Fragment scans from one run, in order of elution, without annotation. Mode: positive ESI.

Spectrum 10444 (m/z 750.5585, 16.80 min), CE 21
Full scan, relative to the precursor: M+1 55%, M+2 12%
88.1120   100%, 750.5583   62%

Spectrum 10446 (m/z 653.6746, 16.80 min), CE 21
88.1120   100%, 128.9425   17%, 174.8917   16%, 311.6713   18%, 381.0881   15%, 421.6919   14%, 469.4973   17%, 572.2632   15%, 590.6631   16%, 653.6761   25%

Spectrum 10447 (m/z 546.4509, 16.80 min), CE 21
88.1119   51%, 156.1386   100%, 216.1581   36%

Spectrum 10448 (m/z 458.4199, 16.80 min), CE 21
88.1122   100%, 163.9902   59%, 164.9720   53%, 208.9926   63%, 288.9272   65%, 340.1661   53%, 448.0716   66%

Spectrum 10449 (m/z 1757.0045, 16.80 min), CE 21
219.2555   80%, 239.1701   100%, 246.5157   81%, 332.1204   97%, 382.5149   84%, 538.6057   79%, 583.3337   86%, 765.0161   86%, 908.4394   93%, 991.6717   87%

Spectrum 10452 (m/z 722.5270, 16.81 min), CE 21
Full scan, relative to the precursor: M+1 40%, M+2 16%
150.1059   2%, 205.8044   2%, 493.8121   3%, 495.2655   12%, 551.3283   25%, 607.3902   36%, 663.4524   30%, 722.5266   100%

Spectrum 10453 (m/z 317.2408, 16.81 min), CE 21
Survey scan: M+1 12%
90.1255   8%, 102.1277   100%, 207.8935   8%

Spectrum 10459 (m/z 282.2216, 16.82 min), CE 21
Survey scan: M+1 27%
50.0696   4%, 117.9502   4%, 201.0701   4%, 208.0438   4%, 218.7632   4%, 282.2218   100%

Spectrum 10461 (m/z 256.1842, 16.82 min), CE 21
125.1074   1%, 194.0093   4%, 256.1841   100%

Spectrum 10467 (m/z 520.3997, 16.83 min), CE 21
89.8931   98%, 161.9988   91%, 215.1656   91%, 247.8083   93%, 411.4641   100%, 441.8470   98%

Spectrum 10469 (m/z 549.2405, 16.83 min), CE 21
80.9585   45%, 150.0852   47%, 413.2646   100%, 482.9221   45%

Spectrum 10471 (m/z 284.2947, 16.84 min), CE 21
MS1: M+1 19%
284.0558   1%, 284.2947   100%

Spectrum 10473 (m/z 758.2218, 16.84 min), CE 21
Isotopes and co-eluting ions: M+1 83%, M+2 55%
149.0449   8%, 221.0844   7%, 281.0513   13%, 299.0616   31%, 355.0687   13%, 359.0273   17%, 415.0359   17%, 429.0879   13%, 503.1069   9%, 758.2212   100%

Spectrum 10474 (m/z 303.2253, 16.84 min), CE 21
88.1119   7%, 102.1276   100%, 134.0256   7%

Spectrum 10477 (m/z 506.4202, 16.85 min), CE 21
82.1656   86%, 119.4314   83%, 142.7151   84%, 160.3813   100%, 169.6623   99%, 177.8572   78%, 211.6498   90%, 413.5310   82%, 472.7220   87%

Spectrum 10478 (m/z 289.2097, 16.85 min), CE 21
58.7178   12%, 82.1375   10%, 88.1121   100%, 102.6892   12%, 237.2537   12%, 261.3720   11%

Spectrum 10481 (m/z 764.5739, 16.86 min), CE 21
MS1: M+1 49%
102.1276   100%, 764.5739   37%

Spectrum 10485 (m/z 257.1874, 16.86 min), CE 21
50.0078   1%, 103.0433   1%, 119.9528   1%, 136.8990   1%, 156.9128   1%, 195.0125   3%, 196.0049   1%, 257.1876   100%

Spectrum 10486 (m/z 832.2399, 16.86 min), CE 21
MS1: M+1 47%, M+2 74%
170.1538   6%, 221.0845   9%, 239.0950   9%, 281.0518   16%, 299.0612   20%, 355.0698   59%, 359.0294   9%, 415.0368   9%, 502.3873   6%, 832.2388   100%

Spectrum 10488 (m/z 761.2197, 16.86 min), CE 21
95.0343   10%, 132.0449   9%, 152.1687   10%, 158.9644   11%, 176.0096   9%, 184.0734   38%, 281.0774   10%, 375.1797   9%, 405.2854   9%, 761.2222   100%

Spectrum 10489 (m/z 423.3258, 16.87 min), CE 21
55.9495   6%, 140.0620   6%, 267.0573   7%, 289.2578   7%, 293.0511   6%, 380.4030   6%, 423.3257   100%

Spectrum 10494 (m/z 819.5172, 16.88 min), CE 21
99.1191   36%, 103.9668   46%, 156.1749   100%, 464.6619   39%

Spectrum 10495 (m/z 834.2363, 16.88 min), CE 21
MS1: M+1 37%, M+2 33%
172.1698   24%, 221.0841   9%, 299.0594   11%, 355.0700   27%, 356.0708   14%, 357.0696   13%, 447.9286   8%, 541.0387   8%, 666.3812   9%, 834.2392   100%

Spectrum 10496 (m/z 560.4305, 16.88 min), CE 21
60.9431   29%, 64.9775   40%, 88.1122   38%, 111.9920   30%, 158.9641   33%, 170.1542   100%, 230.7835   30%, 240.9180   32%, 277.7480   29%, 434.4292   32%

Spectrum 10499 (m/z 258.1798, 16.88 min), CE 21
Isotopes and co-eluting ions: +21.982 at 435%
53.9678   4%, 74.9982   4%, 196.0052   10%, 258.1785   100%

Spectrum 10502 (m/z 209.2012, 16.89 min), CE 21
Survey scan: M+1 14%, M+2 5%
149.0232   4%, 167.0336   1%, 209.2010   100%

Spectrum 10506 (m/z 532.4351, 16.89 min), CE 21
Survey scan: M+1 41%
83.1150   24%, 92.0516   24%, 142.1227   100%, 144.8837   27%, 246.7376   23%, 327.3349   23%, 335.8348   22%, 415.7962   23%, 465.5585   22%

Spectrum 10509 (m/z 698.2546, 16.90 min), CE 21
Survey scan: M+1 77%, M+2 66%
83.0711   18%, 102.1279   17%, 191.0200   16%, 213.7744   19%, 221.0848   28%, 239.0955   25%, 295.1025   35%, 369.1218   31%, 389.2026   17%, 698.2568   100%

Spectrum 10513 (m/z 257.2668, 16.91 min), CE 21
195.0130   2%, 196.0055   1%, 257.2670   100%

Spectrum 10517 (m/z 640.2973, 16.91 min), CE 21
102.1277   100%, 103.1308   22%, 207.8097   15%, 248.1062   16%, 538.5363   24%, 552.1194   17%

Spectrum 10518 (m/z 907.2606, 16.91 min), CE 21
158.9638   19%, 297.1263   15%, 706.3388   15%, 907.2612   100%

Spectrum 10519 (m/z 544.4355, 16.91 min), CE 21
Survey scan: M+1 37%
75.9861   84%, 76.0710   82%, 101.0108   76%, 123.9765   80%, 132.9074   80%, 139.0692   79%, 140.8437   91%, 154.9515   78%, 227.0837   100%, 509.1221   79%

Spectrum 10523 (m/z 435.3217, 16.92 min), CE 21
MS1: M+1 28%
55.9888   28%, 81.0805   32%, 111.0001   32%, 199.7670   28%, 301.1259   26%, 435.3252   100%

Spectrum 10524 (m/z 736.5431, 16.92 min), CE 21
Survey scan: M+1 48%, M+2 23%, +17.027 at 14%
86.9850   3%, 377.3272   3%, 551.3272   9%, 607.3885   12%, 663.4530   17%, 680.3990   3%, 736.5425   100%

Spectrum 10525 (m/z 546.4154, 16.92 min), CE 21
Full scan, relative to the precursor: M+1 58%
80.9480   27%, 156.1386   100%, 239.1741   29%, 485.8453   28%

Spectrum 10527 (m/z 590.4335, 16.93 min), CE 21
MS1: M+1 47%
102.1277   100%, 143.9651   13%, 152.0577   12%, 303.3715   13%, 344.7079   12%, 529.5065   16%, 590.4318   25%

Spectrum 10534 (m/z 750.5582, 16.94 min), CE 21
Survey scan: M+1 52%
88.1120   100%, 750.5582   57%

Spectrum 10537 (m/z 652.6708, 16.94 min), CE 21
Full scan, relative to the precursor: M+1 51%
88.1121   100%, 152.0301   18%, 165.9238   21%, 434.1687   22%

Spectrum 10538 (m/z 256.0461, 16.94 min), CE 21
125.1072   11%, 194.0093   61%, 256.0460   100%

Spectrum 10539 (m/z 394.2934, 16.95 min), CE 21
71.0857   31%, 72.0889   32%, 80.0706   29%, 149.0239   51%, 150.0268   36%, 151.0286   32%, 209.1173   100%, 231.8239   29%, 237.0933   29%, 394.2981   49%

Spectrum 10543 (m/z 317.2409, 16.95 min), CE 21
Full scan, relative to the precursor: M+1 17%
102.1276   100%, 136.0828   8%, 165.1460   8%, 213.9887   9%, 252.0237   8%

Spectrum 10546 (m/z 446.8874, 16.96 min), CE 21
128.0571   51%, 149.0234   100%, 174.9380   97%, 253.0159   47%, 255.2655   46%, 306.7465   48%, 383.6547   47%

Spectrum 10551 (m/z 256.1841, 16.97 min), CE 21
125.1075   1%, 194.0092   4%, 256.1839   100%

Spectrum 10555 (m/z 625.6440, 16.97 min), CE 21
88.1121   100%, 97.9244   15%, 101.9559   14%, 230.0231   15%, 235.9171   14%, 296.1046   15%, 343.1145   17%, 513.2559   40%, 569.3231   29%, 625.6360   50%

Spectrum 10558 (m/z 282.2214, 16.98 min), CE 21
133.9857   4%, 140.9689   4%, 174.0309   5%, 177.9308   4%, 200.8269   4%, 282.2218   100%

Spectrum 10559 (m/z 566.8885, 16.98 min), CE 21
158.9641   76%, 281.2954   57%, 282.2795   52%, 282.2981   62%, 283.2836   50%, 299.3058   100%, 300.3096   51%, 310.3314   58%, 311.3136   89%, 328.3401   45%

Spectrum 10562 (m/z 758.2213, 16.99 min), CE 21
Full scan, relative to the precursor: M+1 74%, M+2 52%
149.0449   9%, 281.0515   15%, 299.0619   36%, 341.0177   8%, 355.0694   12%, 359.0295   13%, 415.0356   12%, 429.0888   15%, 503.1066   11%, 758.2213   100%

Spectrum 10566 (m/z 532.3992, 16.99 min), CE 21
87.9361   24%, 142.1228   100%, 155.1518   25%, 206.2018   24%, 460.5165   24%

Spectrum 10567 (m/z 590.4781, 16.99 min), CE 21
87.0933   11%, 102.1277   100%, 167.1219   11%, 174.0530   10%

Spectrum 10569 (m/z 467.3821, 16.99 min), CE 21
50.9222   48%, 52.0822   51%, 52.9210   50%, 93.8780   57%, 191.0055   44%, 200.7607   48%, 283.1745   100%

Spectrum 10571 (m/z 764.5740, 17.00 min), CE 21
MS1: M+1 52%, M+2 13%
102.1277   100%, 764.5740   35%

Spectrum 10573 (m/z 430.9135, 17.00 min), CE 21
60.0809   10%, 64.9774   6%, 98.9843   7%, 152.8170   5%, 158.9641   100%, 202.0898   6%, 311.2947   5%, 430.9135   15%

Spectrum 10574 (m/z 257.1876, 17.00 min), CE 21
57.0699   1%, 195.0126   3%, 257.1875   100%

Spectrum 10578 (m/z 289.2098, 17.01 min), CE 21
50.3737   12%, 53.1888   11%, 63.0857   11%, 71.7788   11%, 82.1393   11%, 88.1121   100%, 105.7197   11%, 110.7222   12%, 118.3766   12%, 190.1780   10%

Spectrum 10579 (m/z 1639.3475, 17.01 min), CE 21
461.2991   99%, 901.1055   100%

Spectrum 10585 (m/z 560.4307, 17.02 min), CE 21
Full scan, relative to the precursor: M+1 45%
70.7559   61%, 93.4213   63%, 103.2248   71%, 114.1690   70%, 124.3137   63%, 124.8275   71%, 146.4930   67%, 158.9647   77%, 170.1544   100%, 361.5100   71%

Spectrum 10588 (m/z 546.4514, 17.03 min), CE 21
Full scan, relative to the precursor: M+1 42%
58.0793   27%, 58.9071   33%, 59.0745   30%, 156.1382   100%, 170.8717   25%, 217.9093   29%, 330.3397   28%, 380.3154   27%, 485.5258   28%, 510.7106   26%

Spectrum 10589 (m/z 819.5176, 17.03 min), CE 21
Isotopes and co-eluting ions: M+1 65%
126.8481   89%, 201.9072   100%, 422.0305   89%, 479.3042   89%

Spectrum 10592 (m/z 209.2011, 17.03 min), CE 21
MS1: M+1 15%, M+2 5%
149.0233   5%, 167.0337   1%, 209.2010   100%

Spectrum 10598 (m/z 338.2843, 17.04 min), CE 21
202.0896   6%, 207.1856   5%, 256.2634   81%, 303.3039   9%, 321.3146   14%, 338.2860   100%

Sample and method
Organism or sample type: Homo sapiens; human cytomegalovirus
Instrument: Thermo Orbitrap Exploris 240
Study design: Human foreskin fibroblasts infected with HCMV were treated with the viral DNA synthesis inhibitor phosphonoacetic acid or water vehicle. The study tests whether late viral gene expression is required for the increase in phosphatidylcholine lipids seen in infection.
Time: 72 hours post infection
Strain: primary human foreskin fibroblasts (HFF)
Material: cultured primary fibroblast cells
Treatment: HCMV infection with vehicle (water)
Method: positive mode, reversed phase C18
Data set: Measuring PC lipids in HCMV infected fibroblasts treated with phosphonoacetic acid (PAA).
